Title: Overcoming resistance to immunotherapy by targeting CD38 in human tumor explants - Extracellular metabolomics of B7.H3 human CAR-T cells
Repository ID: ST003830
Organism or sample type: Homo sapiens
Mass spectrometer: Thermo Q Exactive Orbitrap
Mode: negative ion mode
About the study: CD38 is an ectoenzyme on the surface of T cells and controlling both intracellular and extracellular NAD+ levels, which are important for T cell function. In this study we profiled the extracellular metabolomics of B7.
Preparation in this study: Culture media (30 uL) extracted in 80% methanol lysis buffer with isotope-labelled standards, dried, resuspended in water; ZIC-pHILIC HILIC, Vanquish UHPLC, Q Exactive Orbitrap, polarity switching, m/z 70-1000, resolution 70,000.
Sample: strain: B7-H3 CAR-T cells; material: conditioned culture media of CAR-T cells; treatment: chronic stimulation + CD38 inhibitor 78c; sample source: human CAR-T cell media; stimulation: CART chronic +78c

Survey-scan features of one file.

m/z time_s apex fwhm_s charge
271.003 565 2.5e5 8 -
374.041 567 2.1e6 10 -
316.035 567 2.0e6 11 -
153.028 567 1.9e6 11 -
201.021 567 1.7e6 11 -
175.014 567 1.2e6 11 -
95.025 567 8.3e5 10 -
253.001 567 7.0e5 21 -
357.026 567 6.0e5 10 -
111.020 567 5.7e5 10 -
333.026 567 4.8e5 16 -
365.035 567 4.7e5 11 -
325.041 567 3.7e5 16 -
455.084 567 2.9e5 15 -
355.979 567 2.7e5 13 -
339.056 568 1.9e6 14 1
285.081 568 1.5e6 9 -
452.095 568 1.1e6 14 -
322.021 568 6.2e5 8 -
391.051 568 4.4e5 9 -
321.013 568 3.5e5 6 -
377.053 568 3.4e5 11 -
344.042 568 2.9e5 10 -
254.015 568 2.7e5 21 -
373.038 569 1.6e6 8 -
329.060 569 1.4e6 9 1
278.001 569 8.0e5 11 -
132.043 569 5.5e5 11 -
372.030 569 5.1e5 9 -
437.019 569 5.1e5 10 -
189.004 569 4.5e5 14 -
323.028 569 4.4e5 9 -
355.051 569 3.1e5 18 -
283.263 569 2.9e5 26 -
350.049 569 2.7e5 10 -
393.047 569 2.6e5 10 -
356.975 570 9.0e5 18 1
309.080 570 8.5e5 25 -
309.046 570 8.1e5 17 -
222.043 570 6.3e5 11 -
866.356 570 5.9e5 18 -
112.988 570 4.5e5 11 -
348.045 570 3.8e5 9 -
157.050 570 3.5e5 20 -
507.079 570 2.8e5 10 -
175.085 571 4.6e5 15 -
197.006 571 4.2e5 11 -
369.056 571 4.0e5 18 -
175.000 571 3.9e5 9 -
234.991 571 2.7e5 18 -
337.077 572 6.3e5 10 -
123.902 572 4.1e5 49 -
577.233 572 3.5e5 18 3
336.057 572 2.8e5 14 -
347.025 573 2.6e5 15 -
866.858 575 5.1e5 20 1
432.923 575 2.9e5 12 -
453.099 575 2.5e5 17 -
349.041 577 5.2e5 17 -
201.099 577 3.6e5 13 -
247.081 577 2.9e5 8 -
100.985 578 8.6e5 77 -
366.067 578 3.1e5 16 -
265.082 579 1.6e6 13 -
324.093 579 1.1e6 12 1
385.062 579 9.1e5 12 1
383.046 579 8.8e5 28 -
166.054 579 7.3e5 98 -
194.045 579 7.3e5 10 -
243.061 579 5.5e5 15 -
117.036 579 2.8e5 29 -
238.035 579 2.8e5 12 -
337.041 580 1.0e6 29 -
258.920 580 4.7e5 18 -
255.061 580 2.5e5 23 -
229.046 580 2.4e5 12 -
177.040 582 2.0e6 12 -
251.040 582 8.2e5 26 -
193.035 582 6.8e5 17 -
291.071 582 4.2e5 10 -
332.975 582 3.8e5 8 -
258.070 582 2.6e5 7 -
133.014 583 2.0e6 37 1
231.059 583 1.0e6 6 -
278.000 583 7.8e5 7 -
175.061 583 7.5e5 8 -
343.030 583 6.6e5 18 -
284.098 583 6.0e5 8 -
364.985 583 3.8e5 8 -
349.077 583 3.8e5 18 -
295.093 583 3.3e5 9 -
278.051 583 3.2e5 10 -
209.030 584 1.6e6 15 -
171.029 584 9.9e5 13 -
257.033 584 9.0e5 10 -
285.986 584 5.3e5 10 -
236.987 584 4.7e5 16 -
200.056 584 4.4e5 15 -
204.051 584 3.8e5 12 -
364.057 584 3.7e5 14 -
208.009 584 3.4e5 12 -
185.009 584 3.2e5 16 -
210.040 584 2.8e5 9 -
289.067 584 2.6e5 21 -
323.061 585 2.4e6 25 1
219.050 585 2.2e6 12 1
203.019 585 1.3e6 13 -
201.040 585 1.2e6 15 -
217.063 585 7.6e5 7 -
382.100 585 7.6e5 10 1
215.019 585 7.0e5 20 -
153.019 585 6.3e5 15 -
320.061 585 5.0e5 18 -
427.035 585 4.5e5 15 -
248.041 585 4.5e5 8 -
159.041 585 4.3e5 23 -
234.061 585 4.2e5 10 -
295.051 585 3.2e5 5 -
174.012 585 3.0e5 15 -
288.052 585 3.0e5 9 -
292.083 585 2.9e5 12 -
294.178 585 2.5e5 59 -
303.996 585 2.5e5 6 -
278.068 585 2.4e5 7 -
246.042 586 1.7e6 9 -
304.047 586 1.1e6 8 -
108.042 586 1.0e6 10 -
273.070 586 8.4e5 7 -
276.052 586 7.7e5 8 -
77.028 586 5.2e5 9 -
266.998 586 3.9e5 12 -
331.047 586 3.6e5 29 -
220.028 586 3.6e5 14 -
229.035 586 3.4e5 37 -
303.051 586 3.2e5 12 -
214.048 587 2.4e6 10 -
372.970 587 1.8e6 30 1
365.053 587 1.4e6 14 -
379.068 587 9.1e5 12 -
363.037 587 9.1e5 8 -
351.104 587 8.7e5 16 -
190.035 587 8.6e5 31 -
159.029 587 8.0e5 18 -
198.954 587 7.2e5 68 -
314.965 587 4.9e5 15 -
333.045 587 4.6e5 20 -
245.046 587 4.3e5 9 -
371.974 587 4.1e5 32 -
249.061 587 3.9e5 14 -
389.985 587 3.8e5 13 -
351.074 587 3.7e5 8 -
198.040 587 3.4e5 15 -
183.029 587 3.3e5 13 -
533.135 587 3.1e5 10 -
320.010 587 3.0e5 11 -
305.051 588 1.6e6 21 1
409.098 588 1.2e6 22 -
344.975 588 5.0e5 12 -
231.014 588 4.2e5 15 -
205.035 588 4.1e5 17 -
240.062 588 4.0e5 10 -
390.036 588 3.5e5 13 -
461.073 588 3.0e5 35 -
319.078 590 1.7e6 14 1
321.046 590 9.0e5 18 1
410.092 590 7.5e5 14 -
391.088 590 7.4e5 22 -
359.044 590 7.1e5 13 -
353.036 590 5.6e5 11 -
405.067 590 4.1e5 15 -
152.002 590 4.0e5 9 -
146.036 590 3.7e5 15 -
360.055 590 3.6e5 12 -
262.056 590 3.5e5 21 -
244.045 590 3.2e5 16 -
213.016 590 3.1e5 12 -
229.082 590 3.0e5 10 -
139.003 590 2.5e5 22 -
292.067 591 6.3e5 16 -
488.161 591 5.8e5 11 1
276.072 591 4.8e5 11 -
144.006 591 4.7e5 37 -
293.098 591 4.6e5 11 -
321.094 591 3.8e5 9 -
337.062 592 2.2e6 11 1
147.043 592 1.3e6 10 -
331.054 592 7.5e5 9 1
250.019 592 6.8e5 12 -
184.001 592 6.1e5 13 -
107.066 592 5.6e5 10 -
232.082 592 4.5e5 9 -
123.056 592 4.3e5 50 -
337.050 592 3.9e5 11 -
377.072 592 3.9e5 21 -
151.056 592 2.9e5 10 -
244.058 592 2.6e5 6 -
181.061 592 2.5e5 30 -
290.051 593 1.5e6 12 -
246.061 593 8.9e5 12 -
228.051 593 5.0e5 13 -
